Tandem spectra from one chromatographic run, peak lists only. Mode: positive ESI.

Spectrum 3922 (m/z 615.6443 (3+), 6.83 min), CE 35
strong (>30%): 86.0970 120.0658 609.3052 609.6404 609.9730
medium (5-30%): 54.0204 67.0390 86.8631 120.5200 175.2087 337.1345 601.3293 610.3093 799.8971

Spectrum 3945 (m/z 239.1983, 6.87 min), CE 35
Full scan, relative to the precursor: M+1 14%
strong (>30%): 239.1990
medium (5-30%): 71.0002 73.0471 108.9310 192.0629

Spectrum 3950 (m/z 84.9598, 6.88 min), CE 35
strong (>30%): 50.2752 66.4212 68.8220 76.0397

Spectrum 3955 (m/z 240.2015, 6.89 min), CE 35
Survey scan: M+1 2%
strong (>30%): 50.2962 50.4630 57.5818 59.2070 62.7556 80.7226 81.1632 87.1919 96.3386 101.4561 105.0697 123.5650 137.6478 240.2021

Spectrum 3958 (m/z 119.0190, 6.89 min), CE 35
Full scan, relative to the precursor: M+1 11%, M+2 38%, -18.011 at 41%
strong (>30%): 72.0810 80.9932 88.9353 91.0543

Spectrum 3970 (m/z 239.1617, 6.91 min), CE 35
strong (>30%): 239.1626
medium (5-30%): 62.9818 81.9451 123.8946 148.8245 209.1855

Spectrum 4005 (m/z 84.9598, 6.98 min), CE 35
strong (>30%): 52.2816 59.4806 61.3190 62.0862

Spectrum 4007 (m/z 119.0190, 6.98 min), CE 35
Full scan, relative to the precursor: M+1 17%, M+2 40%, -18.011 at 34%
strong (>30%): 71.0484 72.0809 91.0546 94.0551

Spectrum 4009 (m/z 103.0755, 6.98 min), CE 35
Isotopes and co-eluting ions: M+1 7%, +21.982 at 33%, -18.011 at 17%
strong (>30%): 78.6348

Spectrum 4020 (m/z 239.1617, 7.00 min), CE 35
strong (>30%): 94.0053 239.1625
medium (5-30%): 51.9212 59.9593 62.0169 75.9404 209.8993

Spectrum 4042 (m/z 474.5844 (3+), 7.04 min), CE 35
strong (>30%): 84.0811 120.0811 129.1028 189.0875 217.0829 459.2680 588.3123 603.3388 603.8399
medium (5-30%): 60.0447 86.0968 126.0553 154.0502 171.0771

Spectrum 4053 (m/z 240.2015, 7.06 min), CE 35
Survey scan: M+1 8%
strong (>30%): 155.1635 172.9792 184.9488 240.2025

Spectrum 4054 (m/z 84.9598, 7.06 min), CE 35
strong (>30%): 61.1486 71.5192 76.9137

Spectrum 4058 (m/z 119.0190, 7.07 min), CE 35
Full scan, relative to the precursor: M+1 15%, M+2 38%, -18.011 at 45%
strong (>30%): 55.1220 64.3140 91.0545

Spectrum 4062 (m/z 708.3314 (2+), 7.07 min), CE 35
strong (>30%): 86.0966 101.0713 149.9962 156.0773 402.2142 708.3354
medium (5-30%): 65.3818 90.1993 149.9785 150.0039 179.6418 511.5389 606.6087 736.1317

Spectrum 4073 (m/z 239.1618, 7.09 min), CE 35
strong (>30%): 72.0333 79.9855 105.0336 114.8829 150.8787 239.1623

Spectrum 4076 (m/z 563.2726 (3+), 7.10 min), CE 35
strong (>30%): 70.0653 86.0969 217.0827 245.0777 609.2892 665.8339 666.3315 722.8747
medium (5-30%): 199.1804 358.1628 480.2445 481.9176 609.7883 722.3710

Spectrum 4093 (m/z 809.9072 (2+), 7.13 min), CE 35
strong (>30%): 52.0653 86.0966 99.2408 117.4919 249.1245 277.1190 379.4562 465.3822 517.6450 650.0315 669.4024 922.4918 928.2073 1235.5583

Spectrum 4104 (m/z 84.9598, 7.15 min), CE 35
strong (>30%): 60.7479 76.1398

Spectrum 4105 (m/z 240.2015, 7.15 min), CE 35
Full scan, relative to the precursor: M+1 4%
strong (>30%): 60.9931 102.8501 105.1282 110.9127 240.2022

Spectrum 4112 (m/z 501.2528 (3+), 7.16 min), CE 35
strong (>30%): 70.0655 86.0968 110.0718 120.0813 156.0773 233.1656 495.5834
medium (5-30%): 84.0812 129.1028 343.1703 501.2594 613.2897 621.3026 621.8029

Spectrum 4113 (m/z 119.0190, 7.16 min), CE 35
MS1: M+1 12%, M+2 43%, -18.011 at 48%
strong (>30%): 63.0079 69.0342 71.9796 78.9861 91.0544

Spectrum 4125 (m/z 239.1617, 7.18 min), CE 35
strong (>30%): 239.1627
medium (5-30%): 53.0114 61.9538 67.0544 68.9217 117.0683 175.9482 202.8385

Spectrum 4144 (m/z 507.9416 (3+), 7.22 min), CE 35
strong (>30%): 72.0811 129.1027
medium (5-30%): 84.0809 120.0811 159.1133 187.1081 459.2693 588.3142 603.3376 603.8377 667.8571 668.3606 711.3744 711.8762

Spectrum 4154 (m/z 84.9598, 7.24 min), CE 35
strong (>30%): 50.6011 51.7970 52.6024 55.7143 58.8416 67.2481 80.5664

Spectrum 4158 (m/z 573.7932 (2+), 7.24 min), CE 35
strong (>30%): 72.0811 86.0967 120.0811 129.1026 166.0869 173.5460 477.7568 573.7968
medium (5-30%): 58.9080 77.1811 84.0811 735.4819 944.0648 1049.2559

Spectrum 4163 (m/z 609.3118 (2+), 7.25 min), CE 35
strong (>30%): 70.0653 120.0814 237.1241
medium (5-30%): 58.9276 72.0811 86.0966 129.1026 166.5630 182.6023 204.6260 399.6624 808.1434 1109.5764 1218.6461

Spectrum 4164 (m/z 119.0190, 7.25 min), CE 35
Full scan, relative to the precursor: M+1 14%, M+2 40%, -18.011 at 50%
strong (>30%): 54.1162 59.0703 65.6139 72.0811 110.7887

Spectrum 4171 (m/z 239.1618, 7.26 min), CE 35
strong (>30%): 81.0701 123.1170 239.1624
medium (5-30%): 60.0633 66.0970 73.0467 116.0028 207.1399 234.1503

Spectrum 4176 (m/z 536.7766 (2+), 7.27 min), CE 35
strong (>30%): 70.0655 86.0967 169.0981 183.1500 536.7779
medium (5-30%): 111.4014 137.0679 141.1029 148.1311 277.9882 625.1473 714.6591 782.2421 791.3764

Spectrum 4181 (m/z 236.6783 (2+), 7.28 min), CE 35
strong (>30%): 84.0812 86.0969 129.1028 223.0642
medium (5-30%): 69.0701 72.0810 73.0472 87.1002 91.0576 113.1770 149.9955 291.9601 304.3059 359.2669

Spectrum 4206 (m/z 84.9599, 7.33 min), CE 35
strong (>30%): 59.2643 69.4082 70.8895

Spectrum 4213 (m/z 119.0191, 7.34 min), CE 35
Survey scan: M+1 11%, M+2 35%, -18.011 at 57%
strong (>30%): 75.0569 87.0808 91.0545 93.8903

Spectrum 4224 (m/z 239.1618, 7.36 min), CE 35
strong (>30%): 239.1622
medium (5-30%): 52.9275 159.9347 224.7909

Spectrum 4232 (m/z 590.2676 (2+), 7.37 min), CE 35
strong (>30%): 72.0812 120.0813 166.0869
medium (5-30%): 84.0447 86.0969 101.0712 149.9786 167.0903 265.1556 444.2097 449.6838 458.1961 493.7321 915.3896

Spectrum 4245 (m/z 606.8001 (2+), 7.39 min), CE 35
strong (>30%): 72.0810 120.0814 129.1028 150.0589 173.5364 219.1498 247.1445 606.8023
medium (5-30%): 104.0532 213.8919 216.8257 395.9136 551.2520 940.4021

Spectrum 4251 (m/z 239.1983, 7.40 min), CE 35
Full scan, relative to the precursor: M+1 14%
strong (>30%): 239.1990
medium (5-30%): 95.0861 103.0548 140.9783

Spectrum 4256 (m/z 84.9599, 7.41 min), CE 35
strong (>30%): 50.9044 54.8017 55.2560 55.6284 56.9650 58.1953 60.1534 60.5955 64.3781 64.5820 70.1754 73.3502 76.4693 81.3897

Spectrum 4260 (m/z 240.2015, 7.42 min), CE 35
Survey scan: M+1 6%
strong (>30%): 130.1261 150.0606 225.0356 240.2028

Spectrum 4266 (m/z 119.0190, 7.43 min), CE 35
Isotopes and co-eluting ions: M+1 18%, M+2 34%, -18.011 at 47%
strong (>30%): 59.7398 64.8236 67.5027 88.1994 88.2895

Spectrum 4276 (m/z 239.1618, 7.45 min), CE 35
strong (>30%): 239.1623
medium (5-30%): 57.0702 71.0859 74.9775 95.8910 103.8495 116.0772 154.1006 191.8312 198.1310 211.8525 225.0602

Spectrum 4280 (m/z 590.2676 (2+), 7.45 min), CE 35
strong (>30%): 72.0809 86.0967 93.6473 110.7299 120.0811 139.2953 166.0866 331.8418 401.7407 617.1889 952.9830 1017.9088
medium (5-30%): 264.1935 912.0521

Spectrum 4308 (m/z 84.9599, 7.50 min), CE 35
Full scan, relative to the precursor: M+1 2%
strong (>30%): 50.0400 53.9082 53.9547 56.9651 58.9019 61.8964 66.0714 66.9250 67.8937 69.9830 71.0308 72.9418 74.8736 76.9857

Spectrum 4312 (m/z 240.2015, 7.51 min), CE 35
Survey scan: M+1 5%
strong (>30%): 51.9749 75.0901 147.0778 170.2153 240.2032

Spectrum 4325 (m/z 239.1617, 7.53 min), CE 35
strong (>30%): 239.1624
medium (5-30%): 52.0817 66.0839 81.0702

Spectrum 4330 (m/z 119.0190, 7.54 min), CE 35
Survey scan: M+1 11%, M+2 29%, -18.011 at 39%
strong (>30%): 54.3821 57.6315 61.8602 63.0079 63.7131 72.0812 83.1465 90.1878 93.2211 102.5632 105.0033

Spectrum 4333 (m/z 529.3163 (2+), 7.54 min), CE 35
strong (>30%): 72.0812 86.0968 129.1026 173.5353 185.1658 213.1600 529.3199
medium (5-30%): 158.1348 186.1241 188.6359 205.1186 736.6082 746.4072 778.4167

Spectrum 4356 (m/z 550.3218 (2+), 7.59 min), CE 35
strong (>30%): 72.0812 86.0968 185.1654 213.1605
medium (5-30%): 147.1135 214.1636 312.2293 430.1585 444.2462 550.3231 560.3057 675.3335 788.4170 887.4860

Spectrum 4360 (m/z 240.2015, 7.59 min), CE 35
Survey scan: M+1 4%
strong (>30%): 51.9854 84.1127 224.0094 240.2027

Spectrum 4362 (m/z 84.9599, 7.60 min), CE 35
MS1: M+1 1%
strong (>30%): 52.9491 60.0640 66.0848 76.9967

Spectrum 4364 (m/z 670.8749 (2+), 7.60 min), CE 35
strong (>30%): 72.0811 171.1497 670.8779
medium (5-30%): 129.1025 186.1241 199.1444 201.1236 214.1194 227.1034 313.1884 571.8082 617.2043 662.3734 672.3940

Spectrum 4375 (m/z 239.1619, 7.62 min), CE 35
strong (>30%): 239.1622
medium (5-30%): 125.0635 193.9161

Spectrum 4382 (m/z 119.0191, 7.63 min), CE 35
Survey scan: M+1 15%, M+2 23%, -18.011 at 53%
strong (>30%): 60.9408 80.4746 84.1649 89.2886 95.1747 111.3027

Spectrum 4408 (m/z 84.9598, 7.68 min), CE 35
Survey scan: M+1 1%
strong (>30%): 53.3566 55.8138 56.9650 73.8765 76.6606 77.3147

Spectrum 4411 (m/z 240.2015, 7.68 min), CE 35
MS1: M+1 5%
strong (>30%): 52.9127 62.9383 63.9489 109.0635 240.2023

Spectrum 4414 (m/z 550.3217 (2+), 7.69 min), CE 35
strong (>30%): 72.0810 86.0966 185.1654 213.1601 312.2292
medium (5-30%): 174.3531 199.0390 339.0373 391.7663 629.9860 675.3362 871.6682 1067.2552 1076.4207

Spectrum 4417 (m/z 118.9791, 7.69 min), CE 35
strong (>30%): 52.8665 54.3145 62.5708 70.0320 86.1364 91.7985 93.5597 95.6838 105.3909 116.8889

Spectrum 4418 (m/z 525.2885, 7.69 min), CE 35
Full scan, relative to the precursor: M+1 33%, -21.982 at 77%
strong (>30%): 525.2902
medium (5-30%): 57.9526 70.0655 83.9796 86.0967 114.0491 141.9926 154.9177 444.8093

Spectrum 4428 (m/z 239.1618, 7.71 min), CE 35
strong (>30%): 239.1632
medium (5-30%): 94.0748 100.8794 103.8779 146.0610

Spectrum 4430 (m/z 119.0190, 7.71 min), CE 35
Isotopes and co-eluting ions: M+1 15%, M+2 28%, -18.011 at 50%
strong (>30%): 51.2921 56.4589 61.5313 63.0674 64.1984 94.1946

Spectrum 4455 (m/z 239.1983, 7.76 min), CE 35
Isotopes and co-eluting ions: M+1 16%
strong (>30%): 239.1989
medium (5-30%): 67.0545 80.0242 83.8814 121.0253

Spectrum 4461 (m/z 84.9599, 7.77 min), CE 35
strong (>30%): 61.7036 69.6394 71.6071

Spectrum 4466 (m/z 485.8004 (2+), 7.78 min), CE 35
strong (>30%): 72.0812 86.0968 129.1024 173.5467 185.1656 213.1602 758.4481
medium (5-30%): 61.4023 117.4254 186.1245 381.8524 659.3757 778.5254 814.1957

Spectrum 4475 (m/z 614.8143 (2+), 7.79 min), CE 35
strong (>30%): 120.0813 219.1497 614.8168
medium (5-30%): 72.0810 84.0811 129.1025 186.1243 247.1448 262.1195 420.2097 555.2862 605.8121 606.3107 1017.8077

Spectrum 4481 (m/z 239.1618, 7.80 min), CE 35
strong (>30%): 239.1624
medium (5-30%): 66.0494 95.0859 104.9921 159.1360 199.1822

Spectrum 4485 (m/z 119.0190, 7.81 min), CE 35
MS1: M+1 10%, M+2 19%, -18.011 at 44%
strong (>30%): 55.2071 69.0702 77.9312 78.9279 92.7034

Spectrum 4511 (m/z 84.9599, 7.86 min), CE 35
strong (>30%): 55.9768 60.0321 63.8673 80.7540

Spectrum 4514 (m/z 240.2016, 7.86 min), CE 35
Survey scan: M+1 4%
strong (>30%): 50.5525 56.1217 66.8785 108.2958 173.5475 211.7789 240.2028

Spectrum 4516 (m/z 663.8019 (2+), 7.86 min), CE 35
strong (>30%): 72.0811 120.0811
medium (5-30%): 67.1921 86.0968 86.1010 109.1769 166.0865 176.3151 233.1657 244.0938 330.0016 370.4382 531.7292 1170.6541

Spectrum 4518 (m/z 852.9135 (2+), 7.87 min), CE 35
strong (>30%): 55.8823 61.5577 103.1045 120.0812 198.9634 200.8490 231.3621 263.4045 337.7076 453.4005 463.9864 644.1047 750.8792 1424.1820

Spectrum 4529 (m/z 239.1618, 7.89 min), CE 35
strong (>30%): 239.1628
medium (5-30%): 56.9157 57.0702 57.8928 81.0702 95.0857 99.0462 155.0291 160.1921 172.9882 198.0770

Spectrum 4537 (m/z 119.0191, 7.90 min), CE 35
strong (>30%): 52.0601 58.9088 69.0703 106.8802

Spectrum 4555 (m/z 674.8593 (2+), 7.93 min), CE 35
strong (>30%): 86.0969 149.9947 173.5471 201.0874 1153.5903
medium (5-30%): 72.0810 80.8406 120.0813 142.2397 149.9595 149.9855 150.0032 630.8355 1228.2239

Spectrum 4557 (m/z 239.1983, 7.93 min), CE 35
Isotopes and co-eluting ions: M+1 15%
strong (>30%): 239.1990
medium (5-30%): 55.9580 81.0703 83.0018 89.0602 110.8501 125.9565 177.1431

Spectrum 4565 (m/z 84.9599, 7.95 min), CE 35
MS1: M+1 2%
strong (>30%): 51.3137 57.6333 58.7776 67.0548 67.7723 68.0733 69.1293

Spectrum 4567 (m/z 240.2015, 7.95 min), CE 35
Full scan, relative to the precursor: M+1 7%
strong (>30%): 110.8939 118.0272 119.8443 185.0464

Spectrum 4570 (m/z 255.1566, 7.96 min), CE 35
strong (>30%): 255.1575
medium (5-30%): 57.0701 67.0545 69.0702 77.0523 81.0703 83.0858 93.0702 95.0859 104.0830 173.8756 213.1100 214.1595 240.8147

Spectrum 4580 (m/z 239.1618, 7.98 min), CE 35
strong (>30%): 81.0701 81.0820 239.1626
medium (5-30%): 64.9540 66.9960 88.9997 171.0110

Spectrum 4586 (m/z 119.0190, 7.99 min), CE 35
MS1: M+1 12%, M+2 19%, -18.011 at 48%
strong (>30%): 69.0702 72.0811 88.9207 102.8900

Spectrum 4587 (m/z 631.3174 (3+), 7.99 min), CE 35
strong (>30%): 86.0969 631.3170
medium (5-30%): 72.0809 84.0448 110.0715 125.6140 129.1028 153.0998 154.7902 216.8005 355.4618 1280.2063 1280.9585 1304.6147

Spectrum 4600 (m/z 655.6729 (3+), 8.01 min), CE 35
strong (>30%): 74.0603 84.0447 86.0968 132.1022 145.0975 219.1342 873.9399
medium (5-30%): 173.0930 464.7276 605.9743 611.9785 650.0077 758.8977 917.9620

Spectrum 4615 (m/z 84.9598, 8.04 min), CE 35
strong (>30%): 51.6823 51.8126 67.7017 69.2268 76.2001

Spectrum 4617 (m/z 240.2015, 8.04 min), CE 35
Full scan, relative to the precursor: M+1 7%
strong (>30%): 68.9460 103.1111 112.9073 240.2025

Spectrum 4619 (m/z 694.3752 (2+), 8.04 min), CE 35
strong (>30%): 86.0968 694.3775
medium (5-30%): 129.1024
weak (<5%): 53.9233 86.2588 101.4656 129.6108 181.3363 276.4009 371.7374 512.4897 597.3343 612.0400 778.2794

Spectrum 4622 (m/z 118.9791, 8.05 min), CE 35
strong (>30%): 58.0520 58.9087 67.0306 69.0702 69.8858 72.0447 87.0807

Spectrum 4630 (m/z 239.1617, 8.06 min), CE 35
strong (>30%): 239.1629
medium (5-30%): 131.1427 201.7593

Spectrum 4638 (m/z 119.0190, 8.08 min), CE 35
strong (>30%): 69.0703 87.0807 91.0546 99.0692 106.0774

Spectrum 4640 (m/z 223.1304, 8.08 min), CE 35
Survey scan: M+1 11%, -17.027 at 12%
strong (>30%): 67.0547 83.0858 91.0301 127.1344 139.9518 149.0238 149.9684 149.9954 150.0046 175.9059 183.9126 191.9786 209.0119 223.1320

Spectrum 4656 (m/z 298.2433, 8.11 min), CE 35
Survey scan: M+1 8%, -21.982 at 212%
strong (>30%): 298.2444
medium (5-30%): 59.9769 97.0823 111.9788

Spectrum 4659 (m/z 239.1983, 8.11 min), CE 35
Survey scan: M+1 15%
strong (>30%): 239.1991
medium (5-30%): 53.9416 95.0861 109.1017 124.1447 178.9634 195.7783

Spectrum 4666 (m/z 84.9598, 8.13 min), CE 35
strong (>30%): 53.1538 74.3677

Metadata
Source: Vibrio cholerae
MS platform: Thermo Fusion Orbitrap
Strain: N16961 background
Material: bacterial cells
Method: rp pos
Run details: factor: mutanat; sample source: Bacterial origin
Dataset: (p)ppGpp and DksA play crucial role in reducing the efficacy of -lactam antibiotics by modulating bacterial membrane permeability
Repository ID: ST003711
